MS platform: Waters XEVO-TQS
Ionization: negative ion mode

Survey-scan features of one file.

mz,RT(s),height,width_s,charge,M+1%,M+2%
399.415,489,2.6e7,14,-,-,-
213.471,489,2.5e7,94,-,-,-
212.767,491,7.1e7,92,-,-,-
212.831,491,7.0e7,96,-,-,-
212.959,491,6.8e7,92,-,-,-
213.151,491,6.5e7,108,-,-,-
212.703,491,6.0e7,100,-,-,-
212.511,491,3.9e7,92,-,-,-
168.518,493,1.3e8,169,-,-,-
178.956,496,2.3e7,55,-,-,-
178.892,496,2.2e7,86,-,-,-
178.764,496,2.2e7,57,-,-,-
179.020,496,2.2e7,94,-,-,-
179.084,496,2.2e7,55,-,-,-
178.828,498,2.5e7,59,-,-,-
178.700,498,2.1e7,86,-,-,-
792.634,500,3.5e7,8,-,-,-
792.762,500,3.4e7,8,-,-,-
792.698,500,3.4e7,8,-,-,-
792.826,500,3.3e7,8,-,-,-
793.082,500,3.1e7,10,-,-,-
792.506,500,2.8e7,8,-,-,-
169.415,502,1.3e8,118,-,-,-
168.390,502,8.6e7,73,-,-,-
459.151,506,6.4e7,16,-,-,-
459.279,506,6.3e7,16,-,-,-
459.023,506,6.1e7,16,-,-,-
459.407,506,5.3e7,16,-,-,-
458.959,506,5.2e7,16,-,-,-
459.599,506,5.2e7,12,-,-,-
458.895,506,5.1e7,12,-,-,-
459.791,506,4.3e7,18,-,-,-
459.663,506,4.3e7,14,-,-,-
459.855,506,3.9e7,18,-,-,-
459.919,506,3.7e7,16,-,-,-
459.983,506,3.1e7,16,-,-,-
460.111,506,2.7e7,16,-,-,-
810.687,506,2.4e7,12,-,-,-
460.239,506,2.2e7,18,-,-,-
459.343,508,5.7e7,18,-,-,-
459.471,508,5.4e7,14,-,-,-
458.830,508,4.3e7,16,-,-,-
458.766,508,3.1e7,18,-,-,-
460.559,508,2.1e7,14,-,-,-
169.415,510,1.3e8,118,-,-,-
459.215,510,6.0e7,18,-,-,-
459.087,510,5.7e7,16,-,-,-
459.535,510,5.2e7,14,-,-,-
460.047,510,2.6e7,18,-,-,-
460.175,510,2.3e7,14,-,-,-
460.367,510,2.2e7,14,-,-,-
163.139,510,2.2e7,118,-,-,-
283.011,512,1.3e8,8,-,-,-
283.075,512,1.3e8,10,-,-,-
283.203,512,1.3e8,8,-,-,-
283.395,512,1.3e8,8,-,-,-
283.459,512,1.3e8,10,-,-,-
283.587,512,1.3e8,8,-,-,-
132.913,512,5.2e7,55,-,-,-
134.642,512,4.9e7,59,-,-,-
132.721,512,4.9e7,61,-,-,-
132.849,512,4.7e7,67,-,-,-
135.154,512,4.5e7,59,-,-,-
155.967,512,3.2e7,69,-,-,-
157.568,512,3.0e7,59,-,-,-
156.095,512,3.0e7,67,-,-,-
156.159,512,2.8e7,61,-,-,-
253.940,512,2.8e7,29,-,-,-
157.696,512,2.7e7,71,-,-,-
157.888,512,2.7e7,86,-,-,-
253.812,512,2.6e7,53,-,-,-
253.876,512,2.6e7,37,-,-,-
254.004,512,2.6e7,20,-,-,-
157.760,512,2.5e7,75,-,-,-
158.016,512,2.5e7,90,-,-,-
157.632,512,2.5e7,71,-,-,-
169.799,512,2.5e7,71,-,-,-
158.144,512,2.5e7,82,-,-,-
156.223,512,2.5e7,84,-,-,-
136.563,512,2.3e7,49,-,-,-
136.627,512,2.3e7,57,-,-,-
253.556,512,2.2e7,59,-,-,-
158.208,512,2.2e7,59,-,-,-
253.748,512,2.2e7,59,-,-,-
155.390,512,2.1e7,63,-,-,-
168.454,514,1.3e8,94,-,-,-
156.031,514,3.1e7,67,-,-,-
155.903,514,3.1e7,67,-,-,-
155.647,514,2.9e7,73,-,-,-
155.518,514,2.8e7,69,-,-,-
158.080,514,2.6e7,69,-,-,-
169.927,514,2.6e7,67,-,-,-
169.735,514,2.4e7,67,-,-,-
155.454,514,2.1e7,96,-,-,-
325.079,516,1.3e8,53,-,-,-
157.952,518,2.7e7,75,-,-,-
325.143,520,1.3e8,55,-,-,-
324.951,522,1.3e8,53,-,-,-
491.227,522,1.3e8,49,-,-,-
491.419,522,1.3e8,49,-,-,-
